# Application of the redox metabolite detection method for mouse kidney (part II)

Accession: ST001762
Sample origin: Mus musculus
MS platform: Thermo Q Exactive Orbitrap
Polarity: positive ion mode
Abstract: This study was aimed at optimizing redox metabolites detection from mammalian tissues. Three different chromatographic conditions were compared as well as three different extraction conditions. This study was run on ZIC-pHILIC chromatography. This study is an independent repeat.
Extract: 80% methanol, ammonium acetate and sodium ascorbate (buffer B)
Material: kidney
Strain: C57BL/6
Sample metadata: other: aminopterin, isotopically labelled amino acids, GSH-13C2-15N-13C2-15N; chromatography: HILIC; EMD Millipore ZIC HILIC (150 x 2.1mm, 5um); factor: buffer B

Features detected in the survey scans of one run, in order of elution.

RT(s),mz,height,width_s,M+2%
323,200.128,4.5e5,21,-
323,178.086,3.7e5,21,-
323,129.102,2.5e5,16,-
323,313.140,2.0e5,32,-
323,246.144,1.7e5,58,-
323,120.056,8.8e4,96,-
323,159.149,8.2e4,24,-
323,262.178,7.3e4,9,-
323,135.080,7.1e4,22,-
323,140.013,6.7e4,21,-
323,85.028,6.6e4,7,-
324,160.025,2.8e5,18,-
324,144.095,1.7e5,22,-
324,335.006,9.7e4,19,-
325,275.157,1.0e5,12,-
325,234.185,9.0e4,27,-
325,356.229,7.1e4,10,-
325,337.004,6.5e4,9,-
327,173.092,5.6e5,19,-
327,129.066,1.7e5,25,-
327,217.191,8.5e4,28,-
327,308.097,8.3e4,21,-
327,122.069,7.4e4,19,-
328,256.097,3.2e5,22,-
328,200.176,2.1e5,13,-
328,710.138,2.0e5,31,-
328,244.129,1.8e5,24,-
328,457.080,1.5e5,13,-
328,330.079,1.1e5,13,-
328,262.179,1.0e5,9,-
330,146.109,1.6e5,19,-
331,287.196,2.6e5,12,-
331,144.149,1.0e5,13,-
331,84.081,9.0e4,21,-
331,555.171,7.0e4,10,-
333,411.147,3.3e5,13,-
333,145.099,2.5e5,19,-
333,353.107,2.3e5,10,-
333,264.169,1.6e5,25,-
333,209.092,1.2e5,25,-
333,133.099,1.2e5,15,-
333,269.124,1.2e5,38,-
333,150.077,1.0e5,19,-
333,432.105,8.3e4,21,-
333,320.096,6.6e4,7,-
334,226.118,3.9e5,22,-
334,337.016,2.9e5,15,-
334,168.077,2.4e5,24,-
334,281.085,1.9e5,12,-
334,255.095,1.9e5,15,-
334,111.055,1.7e5,25,-
334,293.065,1.7e5,15,-
334,202.155,1.6e5,18,-
334,293.122,1.3e5,15,-
334,255.118,1.3e5,16,-
334,370.233,1.2e5,19,-
334,336.019,7.3e4,6,-
334,522.111,7.1e4,7,-
336,298.114,4.7e5,21,-
336,528.246,3.5e5,13,-
336,435.107,2.6e5,10,-
336,233.042,2.1e5,15,-
336,261.121,1.9e5,18,-
336,441.213,1.9e5,15,-
336,523.107,1.4e5,9,-
336,251.100,1.3e5,13,-
336,158.081,1.2e5,21,-
336,254.111,1.2e5,18,-
336,138.116,9.1e4,18,-
336,120.102,8.3e4,21,-
336,101.060,7.0e4,15,-
337,166.086,5.1e5,13,-
337,180.087,3.8e5,21,-
337,259.103,3.3e5,22,-
337,218.071,3.0e5,19,-
337,320.045,2.8e5,19,-
337,127.039,2.3e5,18,-
337,413.181,2.2e5,18,-
337,250.051,2.0e5,16,-
337,195.086,2.0e5,16,-
337,92.110,2.0e5,16,-
337,351.095,1.8e5,19,-
337,144.055,1.3e5,18,-
337,326.180,1.1e5,12,-
337,240.143,1.0e5,28,-
337,221.092,9.5e4,19,-
337,176.066,9.0e4,19,-
337,527.249,8.9e4,10,-
339,442.209,8.6e5,15,-
339,414.177,8.3e5,15,-
339,316.086,6.7e5,18,-
339,418.137,3.5e5,13,-
339,558.220,2.9e5,12,-
339,399.019,1.3e5,16,-
339,144.112,1.1e5,16,-
339,102.091,1.1e5,77,-
339,417.029,6.8e4,12,-
340,162.069,7.8e5,9,-
340,234.077,4.5e5,24,-
340,344.117,3.7e5,21,-
340,163.060,2.7e5,19,-
340,443.082,2.2e5,15,-
340,200.032,2.2e5,13,-
340,215.102,1.8e5,13,-
340,315.090,1.7e5,13,-
340,144.148,1.2e5,19,-
340,489.397,1.2e5,12,-
340,166.047,1.1e5,13,-
340,251.000,1.0e5,117,-
342,233.113,5.7e5,18,-
342,251.185,1.6e5,179,-
342,156.077,1.1e5,27,-
343,427.108,9.6e5,18,-
343,186.076,1.9e5,13,-
343,347.217,1.2e5,12,-
343,330.191,8.9e4,28,-
345,144.065,4.7e5,25,-
345,452.139,4.6e5,9,-
345,204.105,3.7e5,16,-
345,319.140,3.3e5,19,-
345,356.279,3.0e5,278,-
345,152.071,3.0e5,19,-
345,264.072,2.3e5,7,-
345,259.092,1.6e5,7,-
345,186.087,1.3e5,13,-
346,219.097,8.4e5,15,-
346,151.144,7.1e5,15,-
346,206.040,5.1e5,21,-
346,362.217,4.8e5,15,-
346,222.043,3.6e5,19,-
346,146.165,2.7e5,52,-
346,241.079,2.1e5,19,-
346,283.128,1.5e5,16,-
346,86.060,1.2e5,18,-
348,232.129,5.7e5,19,-
348,331.002,4.4e5,24,-
348,194.084,2.5e5,13,-
348,305.131,1.8e5,18,-
348,203.122,1.6e5,10,-
349,162.083,1.0e6,12,-
349,204.139,6.8e5,9,-
349,163.073,6.8e5,15,-
349,342.177,5.0e5,13,-
349,404.161,3.0e5,15,-
349,162.088,2.9e5,18,-
349,142.086,1.6e5,7,-
351,205.120,1.1e6,13,-
351,141.066,1.1e6,13,-
351,204.107,6.2e5,7,-
351,287.160,2.2e5,15,-
351,137.088,1.8e5,9,-
351,162.099,1.8e5,19,-
352,184.064,2.9e5,13,-
352,188.092,1.6e5,15,-
354,267.133,8.2e5,22,-
354,381.085,6.0e5,22,-
354,360.107,5.8e5,22,-
355,100.112,5.6e5,16,-
355,372.151,5.0e5,21,-
355,357.188,4.8e5,28,-
355,293.074,3.9e5,21,-
356,137.051,8.4e5,15,-
356,400.182,5.6e5,13,-
356,373.061,4.8e5,15,-
356,418.119,3.5e5,12,-
358,303.191,5.0e5,13,-
358,313.051,4.6e5,26,-
359,270.084,7.7e5,21,-
359,121.094,4.8e5,21,-
359,448.363,3.2e5,18,-
361,119.093,1.1e6,24,-
361,408.149,4.9e5,19,-
361,236.162,4.2e5,18,-
362,140.068,9.5e5,12,-
362,238.099,3.9e5,35,-
362,91.769,2.8e5,25,-
362,418.139,2.1e5,13,-
364,118.102,1.1e6,18,-
364,492.069,3.0e5,19,-
365,352.244,5.2e5,12,-
365,97.991,3.8e5,18,-
365,204.032,2.9e5,21,-
367,473.178,9.9e5,21,-
367,104.053,4.6e5,24,-
367,191.175,4.3e5,22,-
368,186.022,2.2e5,16,-
370,365.228,6.3e5,12,-
370,233.003,5.6e5,22,-
370,176.139,3.9e5,26,-
370,219.174,3.0e5,9,-
371,190.090,4.5e5,18,-
371,433.331,3.9e5,166,-
371,420.197,2.7e5,18,-
373,118.262,4.0e5,25,-
373,227.079,3.9e5,15,-
373,221.110,3.5e5,46,-
374,211.069,9.0e5,18,-
374,218.139,6.1e5,27,-
374,234.144,5.8e5,13,-
374,162.022,4.8e5,34,-
